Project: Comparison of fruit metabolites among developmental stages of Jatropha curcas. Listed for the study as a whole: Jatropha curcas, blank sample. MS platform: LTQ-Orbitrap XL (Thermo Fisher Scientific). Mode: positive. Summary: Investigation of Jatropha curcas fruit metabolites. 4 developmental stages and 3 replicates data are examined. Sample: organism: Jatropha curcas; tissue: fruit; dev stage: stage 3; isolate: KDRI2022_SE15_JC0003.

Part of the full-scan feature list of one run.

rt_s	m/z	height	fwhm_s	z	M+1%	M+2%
2840	865.463	4.3e5	27	1	48	11
2840	887.445	1.0e5	33	-	-	-
2840	471.191	6.6e4	51	-	-	-
2840	1297.692	4.4e4	21	1	64	29
2842	415.225	4.0e5	33	1	24	2
2842	261.221	1.1e5	42	1	21	-
2844	236.165	5.2e4	25	-	-	-
2846	1026.530	1.5e5	33	2	93	-
2846	1103.703	8.4e4	1322	-	-	-
2846	1041.509	7.0e4	38	-	-	-
2846	297.242	4.4e4	25	1	20	-
2848	888.449	4.4e4	36	-	-	-
2851	235.172	4.0e4	15	-	-	-
2855	520.340	3.8e5	51	1	31	5
2857	383.279	4.9e4	28	-	-	-
2861	204.098	5.3e4	17	-	-	-
2862	647.543	9.8e4	11	1	45	-
2862	733.478	8.9e4	185	-	-	-
2862	959.829	7.5e4	13	1	70	17
2864	196.112	6.4e4	13	2	29	-
2864	235.168	3.8e4	11	-	-	-
2874	235.175	7.0e4	20	-	-	-
2874	535.271	4.5e4	15	-	-	-
2888	226.159	1.1e5	15	1	18	-
2888	235.185	1.1e5	37	1	9	-
2888	235.176	1.0e5	22	-	-	-
2888	534.937	5.5e4	15	-	-	-
2894	1080.887	4.3e4	73	-	-	-
2901	353.269	7.1e4	9	1	18	-
2916	235.175	7.0e4	22	-	-	-
2918	391.284	2.9e5	51	1	30	-
2918	712.500	6.2e4	560	-	-	-
2926	734.482	4.2e4	176	-	-	-
2929	327.271	1.4e5	466	1	20	-
2929	235.175	7.0e4	15	-	-	-
2929	1080.553	4.3e4	105	-	-	-
2937	732.555	3.9e4	209	-	-	-
2939	768.576	3.7e4	142	-	-	-
2946	235.175	6.8e4	26	-	-	-
2956	415.449	4.7e4	50	-	-	-
2959	680.523	4.1e4	218	-	-	-
2963	728.523	2.3e5	217	-	-	-
2965	415.225	6.8e4	41	1	23	-
2972	535.271	3.8e4	15	-	-	-
2976	378.046	3.9e4	84	-	-	-
2978	235.175	7.2e4	45	-	-	-
2982	324.290	6.9e4	13	1	23	-
2986	235.184	9.9e4	28	-	-	-
2986	235.175	8.1e4	57	-	-	-
2986	378.043	5.5e4	43	-	-	-
3002	228.232	9.3e4	15	1	13	-
3012	355.285	2.1e5	11	1	21	-
3013	337.274	3.5e5	11	1	20	-
3013	961.845	2.2e5	13	1	77	23
3013	649.559	2.0e5	11	1	39	9
3013	197.119	5.2e4	15	-	-	-
3015	729.527	9.0e4	207	-	-	-
3015	432.238	5.5e4	336	-	-	-
3017	235.176	8.3e4	40	-	-	-
3026	1098.888	6.8e4	18	1	70	23
3026	641.271	3.9e4	322	-	-	-
3028	885.792	1.2e5	9	1	71	17
3028	625.276	9.8e4	465	-	-	-
3028	937.863	8.7e4	12	1	72	20
3028	607.266	8.0e4	94	-	-	-
3028	1023.783	6.8e4	21	1	66	25
3028	599.504	6.2e4	237	-	-	-
3028	267.269	5.7e4	18	1	19	-
3028	882.672	4.5e4	30	1	50	-
3028	535.272	4.5e4	20	-	-	-
3028	1336.069	4.1e4	14	1	85	49
3028	1081.612	4.0e4	68	1	49	-
3028	279.232	4.0e4	12	-	-	-
3029	235.185	1.3e5	34	-	-	-
3029	228.196	1.2e5	123	1	14	-
3029	1040.810	1.0e5	19	1	67	25
3031	643.588	1.1e5	191	1	39	8
3031	666.604	6.5e4	281	-	-	-
3031	650.627	4.9e4	14	1	39	-
3031	808.653	4.5e4	45	1	42	-
3031	625.577	4.3e4	220	1	36	-
3033	468.390	4.6e4	14	1	33	-
3044	424.364	5.5e4	17	1	24	-
3049	102.092	3.9e5	16	-	-	-
3049	235.175	8.6e4	55	-	-	-
3051	363.311	5.7e4	13	-	-	-
3051	380.338	5.6e4	13	1	18	-
3058	319.285	4.6e4	14	1	18	-
3074	693.380	1.1e5	12	1	53	10
3076	675.369	4.4e4	14	1	45	-
3077	310.311	4.0e5	36	1	21	2
3077	650.627	7.0e4	44	-	-	-
3079	235.176	9.8e4	24	-	-	-
3079	338.352	6.9e4	43	1	25	-
3082	338.332	6.5e4	29	1	18	-
3082	675.677	5.6e4	32	1	53	12
3091	962.913	4.9e4	44	1	59	-
3094	438.379	4.5e4	70	1	18	-
3094	535.271	3.8e4	17	-	-	-
3099	170.097	1.1e5	521	-	-	-
3099	344.316	6.1e4	19	1	20	-
3099	336.326	6.0e4	20	1	20	-
3104	378.043	5.5e4	26	-	-	-
3104	235.189	3.9e4	30	-	-	-
3106	614.484	3.8e4	35	1	41	-
3115	280.264	1.6e5	12	1	17	-
3115	285.298	9.8e4	37	-	-	-
3115	1288.176	4.0e4	400	-	-	-
3117	337.238	4.1e4	21	1	27	-
3117	570.458	3.8e4	45	1	37	-
3120	378.044	6.6e4	7	-	-	-
3126	526.432	4.0e4	27	-	-	-
3127	1287.173	7.8e4	384	-	-	-
3131	482.406	3.7e4	27	-	-	-
3133	1286.171	8.2e4	283	-	-	-
3136	235.175	1.2e5	30	-	-	-
3136	376.027	3.9e4	28	-	-	-
3142	336.326	1.9e5	16	1	27	-
3143	235.188	3.9e4	22	-	-	-
3147	171.149	1.7e5	227	-	-	-
3147	104.107	5.5e4	47	-	-	-
3147	460.270	4.8e4	309	-	-	-
3147	1361.264	3.7e4	38	-	-	-
3154	607.262	9.1e4	28	1	32	22
3154	607.292	6.1e4	22	1	40	-
3156	235.175	1.3e5	17	-	-	-
3156	376.027	4.4e4	39	-	-	-
3156	378.024	4.2e4	73	-	-	-
3162	236.178	8.4e4	225	-	-	-
3167	773.616	4.7e4	336	-	-	-
3167	650.627	4.6e4	13	1	39	-
3169	699.597	3.2e5	394	1	43	-
3169	829.708	1.1e5	341	1	64	-
3171	363.290	6.7e4	9	1	16	-
3176	439.306	5.1e4	15	1	28	-
3178	685.635	1.1e5	357	-	-	-
3178	380.042	4.3e4	366	-	-	-
3190	235.184	1.4e5	50	-	-	-
3190	235.175	1.1e5	102	-	-	-
3193	378.042	7.3e4	73	-	-	-
3193	282.222	5.6e4	21	1	22	-
3201	376.027	4.1e4	78	-	-	-
3203	352.321	9.5e4	23	1	21	-
3204	376.046	5.0e4	216	-	-	-
3216	235.186	1.1e5	109	-	-	-
3227	686.639	5.2e4	360	-	-	-
3233	378.027	4.9e4	32	-	-	-
3244	235.186	1.1e5	45	-	-	-
3255	267.269	3.6e4	25	-	-	-
3264	376.027	4.1e4	58	-	-	-
3264	378.025	3.8e4	45	-	-	-
3275	308.001	2.0e5	553	-	-	-
3276	378.042	8.8e4	32	-	-	-
3284	235.169	4.0e4	48	1	16	-
3284	235.192	3.8e4	43	-	-	-
3289	235.185	1.7e5	127	-	-	-
3289	235.176	1.2e5	27	-	-	-
3289	376.028	4.3e4	52	1	10	-
3291	376.050	3.8e4	115	1	18	-
3291	235.171	3.6e4	57	-	-	-
3305	365.269	1.3e5	16	1	23	-
3305	235.192	4.1e4	57	1	15	-
3316	378.042	7.3e4	18	-	-	-
3318	235.188	5.3e4	20	-	-	-
3319	235.177	1.6e5	34	-	-	-
3319	378.028	4.9e4	11	-	-	-
3332	102.092	2.6e5	196	-	-	-
3332	102.128	1.7e5	51	-	-	-
3332	237.187	1.2e5	854	-	-	-
3332	235.175	1.1e5	74	-	-	-
3332	236.178	8.8e4	135	-	-	-
3334	235.173	5.0e4	25	1	10	-
3336	653.573	3.8e4	312	-	-	-
3350	378.043	7.8e4	29	-	-	-
3356	235.189	4.5e4	55	-	-	-
3361	235.168	4.0e4	20	-	-	-
3367	235.177	1.1e5	11	-	-	-
3367	235.192	4.0e4	49	-	-	-
3372	235.190	4.8e4	63	-	-	-
3374	256.264	4.0e5	24	1	16	2
3378	309.998	1.8e5	450	-	-	-
3380	378.043	6.5e4	15	-	-	-
3387	311.995	6.3e4	420	-	-	-
3390	663.455	1.2e5	41	1	48	12
3390	708.513	6.2e4	41	1	56	-
3392	378.044	6.1e4	10	-	-	-
3396	593.277	3.7e4	17	1	43	-
3399	235.170	4.9e4	52	-	-	-
3404	235.186	1.1e5	63	1	17	-
3404	378.043	5.8e4	14	-	-	-
3408	102.091	2.1e5	32	-	-	-
3408	171.149	1.4e5	133	-	-	-
3408	235.175	9.7e4	37	-	-	-
3408	235.171	4.5e4	47	-	-	-
3408	897.629	4.5e4	41	-	-	-
3408	101.071	3.9e4	370	-	-	-
3410	621.272	2.0e5	7	1	36	-
3410	235.187	9.9e4	26	-	-	-
3415	124.087	7.3e4	8	-	-	-
